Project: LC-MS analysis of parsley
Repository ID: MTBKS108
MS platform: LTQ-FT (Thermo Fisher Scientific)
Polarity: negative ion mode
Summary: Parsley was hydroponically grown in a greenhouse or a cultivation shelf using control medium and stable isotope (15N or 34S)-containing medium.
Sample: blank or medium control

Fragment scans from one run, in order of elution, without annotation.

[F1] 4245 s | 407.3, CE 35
strong (>30%): 389.4 361.3
medium (5-30%): 310.9 343.4
weak (<5%): 293.1 329.4 372.3 231.1 311.9

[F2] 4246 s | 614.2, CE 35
strong (>30%): 596.2 568.8 595.3 533.4
medium (5-30%): 546.9 597.4 591.2 480.8 570.6 267.1 569.6 568.2 369.3 584.7 200.1 551.6 577.9 439.5 516.1 553.1 387.2
weak (<5%): 408.9

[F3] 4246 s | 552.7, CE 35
strong (>30%): 221.9 456.4 516.3
medium (5-30%): 203.8 454.3 457.3 455.7 514.3 534.9 506.3 509.0 509.8 543.5 552.6 166.9
weak (<5%): 219.9 223.0 485.1 507.2 533.7 282.1 257.2 460.2 180.0 517.4 515.4 201.8 480.3 364.3

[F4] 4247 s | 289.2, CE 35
strong (>30%): 271.2

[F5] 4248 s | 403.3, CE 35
strong (>30%): 357.2 339.4 385.2
medium (5-30%): 386.1 387.5 359.3 305.3 321.5
weak (<5%): 367.1 289.2 293.1 313.8 332.5 233.3 317.5 291.4 324.1 383.2

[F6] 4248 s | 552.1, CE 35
strong (>30%): 456.4 221.9
medium (5-30%): 203.8 516.2 219.9 455.6 506.3 514.3 424.1 533.2 486.4
weak (<5%): 507.2 220.9 162.8 237.7 399.1 454.4 534.4 489.3 462.8 355.2 244.2

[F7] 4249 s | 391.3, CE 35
strong (>30%): 345.2 373.1
medium (5-30%): 327.4 337.3 347.3 357.2
weak (<5%): 375.7 364.5 269.2 320.2 346.7 259.3 249.0 355.2 363.8 224.0

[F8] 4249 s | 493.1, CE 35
strong (>30%): 456.3 457.3 454.3
medium (5-30%): 455.2 446.5
weak (<5%): 475.0 447.3

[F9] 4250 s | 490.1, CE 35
strong (>30%): 454.3
weak (<5%): 452.2 444.3

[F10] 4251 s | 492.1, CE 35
strong (>30%): 456.3 454.3 455.4
medium (5-30%): 445.5
weak (<5%): 446.4 473.9

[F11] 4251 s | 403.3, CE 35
strong (>30%): 357.1 339.2
medium (5-30%): 385.3 215.1 397.4 275.1 243.2 386.3
weak (<5%): 289.1 353.2 307.0 197.2 268.1 135.0 367.5 355.5 341.3 263.1 399.2 201.1 217.2 323.3 229.1 157.0 303.1 239.2 374.4

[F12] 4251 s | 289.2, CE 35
strong (>30%): 271.3
weak (<5%): 273.3

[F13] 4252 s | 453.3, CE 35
strong (>30%): 407.4
medium (5-30%): 435.2 417.1 200.9
weak (<5%): 409.6 425.5

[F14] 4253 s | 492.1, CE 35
strong (>30%): 456.3 455.3 454.3
medium (5-30%): 445.4
weak (<5%): 446.4

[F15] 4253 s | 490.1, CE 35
strong (>30%): 454.2
weak (<5%): 452.1

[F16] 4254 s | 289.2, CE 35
strong (>30%): 271.2
weak (<5%): 273.2

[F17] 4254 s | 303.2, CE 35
strong (>30%): 285.2

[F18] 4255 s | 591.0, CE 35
strong (>30%): 481.1 545.2 572.7
medium (5-30%): 529.2 509.0 244.8 494.2 540.1 573.6 501.2 487.2 329.3
weak (<5%): 499.2 261.1 459.2 405.2 554.1 522.9 409.2 519.1 526.4 243.3 378.2

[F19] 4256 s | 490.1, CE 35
strong (>30%): 454.3
weak (<5%): 453.3 443.5

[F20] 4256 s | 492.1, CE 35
strong (>30%): 456.3 454.3 455.3
medium (5-30%): 445.4
weak (<5%): 446.3

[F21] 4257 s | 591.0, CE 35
strong (>30%): 481.1 572.9
medium (5-30%): 509.2 545.6 544.8 529.0 473.4 555.4 494.3 554.4
weak (<5%): 517.6 507.0 251.1 283.0 552.3 553.3 533.8 470.5 528.3 370.9

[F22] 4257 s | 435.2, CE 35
strong (>30%): 400.2 417.0 335.3 389.1 289.1 353.3 417.7 304.9 355.5 421.2
medium (5-30%): 371.1 391.2 407.7 397.2 314.8 399.2 339.3 412.1 340.3 227.2 326.9 429.3 238.9 359.4 245.5 393.3 320.8 231.2 185.0 277.4 409.1 389.8 183.0 420.4 398.3 241.1

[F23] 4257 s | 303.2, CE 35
strong (>30%): 285.3
weak (<5%): 287.3

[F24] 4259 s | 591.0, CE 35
strong (>30%): 481.1 572.8
medium (5-30%): 545.3 509.2 554.3 569.5 487.0 544.3 529.2 573.6 526.5
weak (<5%): 505.9 522.9 555.1 507.1 547.5 238.0 517.5 528.1

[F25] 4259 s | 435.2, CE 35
strong (>30%): 389.1 371.2 417.1 373.4 400.3 367.0
medium (5-30%): 399.4 355.6 288.9 339.5 435.1 321.5 335.5 343.4 319.2 407.9 291.1 337.4 353.1 280.2 269.4 349.0 418.0 225.1 299.3 331.1 406.7
weak (<5%): 285.4 313.3 214.0 143.1 198.1 249.0 376.1 247.4

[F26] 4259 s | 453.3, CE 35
strong (>30%): 407.4
medium (5-30%): 200.8 435.0
weak (<5%): 415.3 385.4 439.4

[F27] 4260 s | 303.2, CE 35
strong (>30%): 285.3
weak (<5%): 287.3

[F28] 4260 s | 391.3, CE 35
strong (>30%): 345.3
medium (5-30%): 327.4 373.2 355.1
weak (<5%): 371.5 374.0

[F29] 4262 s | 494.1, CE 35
strong (>30%): 458.2 456.3 457.3
medium (5-30%): 455.5 447.5
weak (<5%): 476.6 479.1 475.5 448.1 360.4 485.2 421.5 450.0

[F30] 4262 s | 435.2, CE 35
strong (>30%): 417.1 399.3 389.2 400.2 391.4
medium (5-30%): 277.3 394.2 321.2 255.3 418.4 392.1 289.0 291.3 259.3 335.4 353.2 304.9 371.4 374.9 397.3 390.3 355.5 358.5 329.0
weak (<5%): 347.0 373.1 431.2

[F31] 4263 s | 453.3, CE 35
strong (>30%): 407.4
medium (5-30%): 200.7 435.2
weak (<5%): 439.4 417.3 409.3 415.3

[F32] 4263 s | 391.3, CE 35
strong (>30%): 345.1
medium (5-30%): 373.3 327.3 374.1 346.1
weak (<5%): 226.8 331.5 347.1 305.1 185.1 355.3 323.0 316.8 356.5 353.3 377.1 231.0 311.3 371.0 139.1

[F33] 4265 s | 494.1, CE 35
strong (>30%): 456.3 458.2 457.3
medium (5-30%): 455.3
weak (<5%): 447.4 445.4 479.4 448.5 475.3 450.3 476.2

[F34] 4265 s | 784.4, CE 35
strong (>30%): 454.2 455.2
medium (5-30%): 749.6 767.3 748.4 773.8 742.0 439.3 762.5
weak (<5%): 754.8 721.0 766.3 691.1 430.8 426.6 642.7

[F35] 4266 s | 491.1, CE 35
strong (>30%): 454.2 455.3
medium (5-30%): 445.5
weak (<5%): 452.3 473.0 456.2

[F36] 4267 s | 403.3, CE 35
strong (>30%): 359.3
medium (5-30%): 341.4 387.3
weak (<5%): 361.2 343.2 171.1

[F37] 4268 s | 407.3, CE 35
strong (>30%): 389.3 311.0 361.2
medium (5-30%): 343.4 329.4 293.1 371.1
weak (<5%): 339.4 312.1

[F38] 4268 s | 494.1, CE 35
strong (>30%): 456.3 457.3 458.4 455.2
medium (5-30%): 475.9 447.7
weak (<5%): 493.8 479.4 450.3

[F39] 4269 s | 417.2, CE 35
strong (>30%): 371.2 353.3 399.4
medium (5-30%): 373.7 400.3 382.4 381.2 335.1 411.3 271.5 355.3 333.1 262.6 345.4 152.0 380.3
weak (<5%): 337.4 311.7 401.6 205.3 284.0 348.9 327.4 323.4 289.3 155.0 283.0 255.2 229.1 409.3

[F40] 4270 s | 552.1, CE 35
strong (>30%): 456.3 221.9
medium (5-30%): 454.4 203.8 220.9 515.9 220.0 514.2 455.3 507.0
weak (<5%): 253.0 298.0
